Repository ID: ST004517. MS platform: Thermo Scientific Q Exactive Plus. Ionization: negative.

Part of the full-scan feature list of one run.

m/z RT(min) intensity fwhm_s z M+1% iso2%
289.0708 11.77 4.1e5 3 - - -
341.1973 11.77 3.7e5 3 - - -
515.2690 11.77 3.4e5 3 1 21 -
627.3750 11.77 2.3e5 4 1 35 -
413.2011 11.77 2.2e5 3 - - -
342.1746 11.77 2.1e5 3 - - -
185.1185 11.77 1.6e5 3 - - -
481.2387 11.77 1.5e5 2 - - -
553.1949 11.77 1.3e5 4 - - -
841.3988 11.77 1.0e5 3 - - -
469.3177 11.77 9.9e4 4 - - -
833.5435 11.79 7.5e5 4 1 56 18
427.2162 11.79 6.7e5 4 1 31 -
329.2337 11.79 6.4e5 7 - - -
90.1733 11.79 5.6e5 3 - - -
490.2433 11.79 4.7e5 3 1 31 -
506.3486 11.79 4.6e5 3 1 27 -
887.4071 11.79 4.3e5 3 1 40 12
90.2848 11.79 3.1e5 3 - - -
529.2849 11.79 3.1e5 3 1 29 -
655.4063 11.79 2.3e5 4 1 28 -
90.1717 11.79 2.2e5 3 - - -
512.2655 11.79 1.6e5 8 1 47 -
392.2298 11.79 1.5e5 4 - - -
723.2506 11.79 1.5e5 4 - - -
343.2132 11.79 1.4e5 6 - - -
101.3175 11.79 1.4e5 3 - - -
112.8190 11.79 1.2e5 4 - - -
495.2979 11.79 1.1e5 4 - - -
90.2832 11.79 1.1e5 3 - - -
84.0077 11.79 1.1e5 4 - - -
931.4363 11.80 3.8e5 4 1 54 23
317.0129 11.80 2.6e5 3 - - -
911.5541 11.80 1.4e5 2 - - -
767.2996 11.80 1.3e5 4 - - -
540.2758 11.81 1.1e6 3 1 27 -
537.3260 11.81 9.5e5 4 1 36 35
524.3423 11.81 7.9e5 2 1 31 -
519.3457 11.81 5.0e5 2 - - -
551.1958 11.81 3.8e5 5 1 28 -
478.3181 11.81 3.8e5 3 - - -
975.4466 11.81 3.4e5 3 1 46 -
553.3205 11.81 1.6e5 4 - - -
589.3316 11.81 1.5e5 3 - - -
572.3262 11.81 1.3e5 3 - - -
811.3272 11.81 1.1e5 4 1 55 -
403.2494 11.83 9.8e5 4 1 27 -
1019.4744 11.83 2.6e5 3 1 63 -
1063.5025 11.83 2.3e5 4 1 63 20
570.3439 11.83 2.0e5 3 1 41 -
393.1960 11.83 1.6e5 4 - - -
348.1782 11.83 1.4e5 3 - - -
809.5451 11.83 1.1e5 4 1 34 -
454.2279 11.83 1.1e5 3 - - -
330.2370 11.83 1.0e5 7 - - -
366.1748 11.84 3.1e5 3 - - -
1107.5095 11.84 1.6e5 4 1 67 -
298.1850 11.84 1.4e5 2 1 32 -
315.0642 11.86 4.2e5 4 - - -
469.2271 11.86 3.6e5 4 1 25 26
483.3334 11.86 3.4e5 3 - - -
327.2181 11.86 2.6e5 8 1 18 -
473.2227 11.86 1.4e5 5 - - -
1151.5367 11.86 1.3e5 4 1 58 -
601.3752 11.86 1.1e5 2 - - -
541.3327 11.86 6.7e5 3 1 33 -
444.2971 11.86 1.5e5 2 - - -
583.3136 11.86 1.2e5 3 - - -
529.3391 11.86 1.2e5 10 1 32 -
718.3755 11.86 1.2e5 2 1 34 -
481.2386 11.88 8.9e5 2 1 26 -
497.3495 11.88 4.0e5 9 - - -
693.3709 11.88 2.3e5 3 1 46 -
287.6123 11.88 2.0e5 9 2 27 -
418.2639 11.88 1.7e5 3 - - -
535.2744 11.88 1.6e5 3 1 33 -
554.3482 11.88 9.5e4 2 - - -
513.2899 11.89 5.5e5 4 1 29 3
464.2197 11.89 4.8e5 3 1 30 5
418.2142 11.89 2.0e5 3 1 26 -
423.2759 11.89 1.0e5 3 - - -
529.2995 11.89 9.8e4 2 - - -
553.2966 11.89 5.1e5 3 1 30 7
408.2973 11.89 4.9e5 2 1 21 -
599.2521 11.89 3.3e5 3 1 38 -
301.1198 11.89 2.3e5 3 1 17 -
473.1096 11.89 9.8e4 4 - - -
781.4098 11.91 1.4e5 3 - - -
290.1978 11.91 1.4e5 7 1 16 -
155.8744 11.91 1.3e5 9 - - -
327.2658 11.91 1.5e5 2 - - -
331.2494 11.93 1.1e6 3 1 19 -
457.2383 11.93 4.0e5 2 1 24 -
446.2374 11.93 3.0e5 2 1 26 -
435.2870 11.93 2.5e5 2 1 26 29
392.2296 11.93 1.5e5 9 - - -
545.3426 11.93 1.1e5 3 - - -
394.2450 11.93 1.1e5 2 - - -
657.3194 11.93 1.1e5 3 1 33 -
550.3218 11.93 7.5e5 3 1 36 4
422.2588 11.93 4.7e5 3 1 24 -
729.3711 11.93 4.3e5 3 1 44 -
444.2971 11.93 1.9e5 3 1 27 -
633.2938 11.93 1.5e5 3 1 40 -
517.3328 11.93 1.1e5 3 - - -
418.2639 11.94 7.6e5 3 1 22 -
957.5453 11.96 1.1e6 3 1 48 18
539.2309 11.96 1.7e5 3 1 32 -
343.2132 11.96 9.7e4 6 1 22 -
495.3336 11.97 9.5e5 8 1 30 -
387.2872 11.97 6.4e5 3 1 20 -
189.8585 11.97 3.7e5 7 - - -
160.8423 11.97 3.1e5 7 - - -
193.0873 11.97 3.1e5 3 - - -
214.8805 11.97 2.2e5 7 - - -
349.2026 11.97 1.2e5 3 - - -
375.1950 11.97 1.0e5 5 - - -
164.8364 11.97 9.7e4 7 - - -
483.3335 11.98 7.7e5 2 1 29 -
795.4779 11.98 7.3e5 2 1 45 12
380.1908 11.98 2.7e5 2 1 22 -
124.0017 11.98 1.6e5 15 - - -
402.2867 11.98 1.5e5 2 - - -
344.1906 11.98 1.3e5 2 1 23 -
84.9908 11.98 1.2e5 22 - - -
313.2391 11.98 1.0e5 2 - - -
417.1827 11.98 1.0e5 2 - - -
258.9163 11.98 1.0e5 22 - - -
529.2842 11.98 1.0e5 5 - - -
494.2307 11.98 9.8e4 4 - - -
129.9759 11.98 9.4e4 15 - - -
463.3075 11.98 9.3e4 5 1 26 -
327.2183 11.99 3.1e5 4 1 20 -
531.3185 11.99 2.4e5 6 1 30 -
120.0124 11.99 1.3e5 3 - - -
565.2851 11.99 1.2e5 4 1 28 -
116.9287 12.00 1.0e6 12 - - -
475.2684 12.00 7.4e5 3 1 28 -
492.2973 12.00 5.2e5 3 1 31 -
470.2763 12.00 3.8e5 3 1 29 -
413.1646 12.00 2.6e5 3 1 28 -
553.2116 12.00 2.3e5 3 1 28 -
590.2472 12.00 2.1e5 10 1 30 -
531.3000 12.00 2.0e5 4 1 31 -
443.2571 12.00 1.3e5 2 - - -
619.3342 12.00 1.0e5 7 1 32 -
141.8683 12.00 1.0e5 7 - - -
539.3239 12.00 9.7e4 3 - - -
187.8614 12.01 5.3e5 7 - - -
461.2915 12.01 5.2e5 3 1 26 -
513.2900 12.01 5.2e5 6 1 28 6
611.3807 12.01 4.9e5 3 1 41 -
481.3178 12.01 3.9e5 6 1 28 -
499.2380 12.01 3.7e5 3 1 25 -
447.1350 12.01 1.7e5 4 - - -
315.1820 12.01 1.6e5 6 1 18 -
295.6179 12.01 1.2e5 11 2 39 -
511.2744 12.03 4.5e5 3 1 32 -
567.3183 12.03 3.8e5 3 - - -
101.9810 12.03 3.7e5 15 - - -
393.2654 12.03 2.5e5 2 - - -
565.3231 12.03 2.3e5 4 1 30 -
483.2545 12.04 5.2e5 3 1 25 -
239.0602 12.04 3.4e5 4 - - -
506.3130 12.04 2.2e5 3 - - -
378.2868 12.04 1.6e5 2 - - -
557.2800 12.04 1.2e5 3 - - -
334.2605 12.05 3.8e5 3 - - -
300.2550 12.05 1.7e5 3 - - -
479.3023 12.05 1.4e5 4 - - -
449.2915 12.06 3.0e5 3 1 32 -
449.3273 12.06 1.0e5 3 - - -
286.2392 12.08 1.1e6 3 1 16 -
331.2495 12.08 5.0e5 3 1 21 -
465.3225 12.08 4.5e5 3 1 28 -
328.1626 12.08 4.2e5 4 2 40 -
499.3105 12.08 4.1e5 3 - - -
765.4660 12.08 3.3e5 3 1 46 -
243.1605 12.08 2.3e5 3 - - -
190.9288 12.09 8.6e5 44 - - -
522.3444 12.09 8.5e5 3 1 33 -
542.2915 12.09 5.2e5 2 1 48 9
146.9388 12.09 5.2e5 44 - - -
500.3251 12.09 3.4e5 2 1 35 -
551.3224 12.09 2.2e5 3 1 31 -
473.3046 12.09 1.6e5 2 - - -
311.2233 12.09 1.3e5 10 1 20 -
526.2852 12.09 1.2e5 3 1 33 -
185.9499 12.09 1.2e5 22 - - -
102.9489 12.09 1.1e5 33 - - -
593.3705 12.10 4.7e5 3 1 32 -
543.3485 12.10 4.0e5 3 1 25 -
651.4122 12.10 3.6e5 3 1 45 -
509.2587 12.10 2.4e5 4 1 27 -
411.1620 12.10 2.4e5 4 1 19 35
549.2900 12.10 2.2e5 4 1 32 -
402.2867 12.10 2.1e5 3 - - -
419.2771 12.10 1.6e5 2 - - -
627.3759 12.10 1.4e5 2 - - -
565.3222 12.10 1.2e5 4 - - -
